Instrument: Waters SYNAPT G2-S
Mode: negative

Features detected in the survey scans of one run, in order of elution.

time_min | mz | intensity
2.53 | 351.070 | 7.2e2
2.53 | 235.118 | 6.8e2
2.53 | 212.471 | 6.7e2
2.53 | 624.173 | 5.3e2
2.53 | 413.145 | 5.1e2
2.53 | 289.165 | 5.1e2
2.53 | 155.107 | 4.2e2
2.53 | 212.367 | 3.9e2
2.53 | 383.013 | 3.0e2
2.55 | 463.088 | 3.6e3
2.55 | 427.059 | 2.7e3
2.55 | 353.033 | 1.7e3
2.55 | 208.061 | 1.5e3
2.55 | 629.203 | 1.5e3
2.55 | 309.143 | 1.2e3
2.55 | 164.071 | 8.8e2
2.55 | 377.182 | 8.6e2
2.55 | 616.208 | 7.3e2
2.55 | 327.071 | 6.5e2
2.55 | 240.981 | 4.3e2
2.55 | 217.017 | 2.4e2
2.57 | 241.108 | 1.6e3
2.57 | 334.133 | 9.8e2
2.57 | 279.017 | 9.7e2
2.57 | 345.040 | 6.5e2
2.57 | 407.192 | 4.9e2
2.57 | 229.108 | 3.9e2
2.60 | 387.129 | 1.9e3
2.60 | 294.097 | 1.3e3
2.60 | 292.122 | 1.2e3
2.60 | 407.983 | 9.6e2
2.60 | 364.048 | 8.0e2
2.60 | 595.132 | 7.8e2
2.60 | 178.027 | 7.7e2
2.60 | 283.119 | 3.5e2
2.60 | 181.014 | 3.4e2
2.60 | 803.297 | 3.3e2
2.60 | 199.007 | 3.0e2
2.61 | 317.124 | 3.8e3
2.61 | 332.117 | 2.5e3
2.61 | 653.200 | 2.3e3
2.61 | 174.987 | 2.3e3
2.61 | 337.151 | 1.3e3
2.61 | 231.123 | 9.1e2
2.61 | 838.155 | 9.1e2
2.61 | 134.037 | 7.8e2
2.61 | 373.114 | 5.1e2
2.61 | 535.109 | 4.0e2
2.61 | 354.036 | 3.4e2
2.61 | 426.016 | 2.0e2
2.61 | 195.029 | 2.0e2
2.63 | 461.109 | 2.4e3
2.63 | 848.301 | 1.4e3
2.63 | 614.191 | 1.1e3
2.63 | 590.283 | 9.7e2
2.63 | 838.148 | 6.3e2
2.63 | 508.000 | 5.5e2
2.63 | 209.082 | 4.8e2
2.63 | 417.172 | 4.5e2
2.63 | 285.077 | 4.4e2
2.63 | 331.140 | 3.2e2
2.63 | 482.009 | 2.7e2
2.65 | 252.051 | 3.2e3
2.65 | 103.003 | 1.3e3
2.65 | 431.192 | 1.1e3
2.65 | 199.097 | 9.9e2
2.65 | 477.105 | 7.1e2
2.65 | 229.017 | 6.6e2
2.65 | 269.045 | 5.3e2
2.65 | 669.203 | 5.2e2
2.65 | 440.993 | 4.5e2
2.65 | 626.080 | 3.7e2
2.67 | 397.150 | 3.3e3
2.67 | 130.998 | 2.2e3
2.67 | 405.212 | 1.9e3
2.67 | 245.139 | 1.1e3
2.67 | 593.072 | 9.6e2
2.67 | 525.164 | 9.4e2
2.67 | 141.055 | 8.8e2
2.67 | 260.988 | 6.6e2
2.67 | 149.060 | 5.0e2
2.67 | 576.140 | 4.8e2
2.67 | 598.122 | 3.7e2
2.67 | 871.161 | 3.4e2
2.67 | 133.029 | 3.2e2
2.67 | 387.162 | 3.1e2
2.67 | 477.990 | 2.8e2
2.67 | 269.139 | 2.7e2
2.68 | 171.102 | 3.5e3
2.68 | 241.108 | 1.5e3
2.68 | 187.097 | 1.3e3
2.68 | 325.093 | 9.2e2
2.68 | 609.184 | 8.0e2
2.68 | 264.090 | 6.9e2
2.68 | 385.109 | 5.8e2
2.68 | 197.082 | 4.0e2
2.68 | 591.288 | 3.9e2
2.68 | 242.105 | 3.5e2
2.68 | 432.187 | 2.2e2
2.70 | 127.076 | 2.5e3
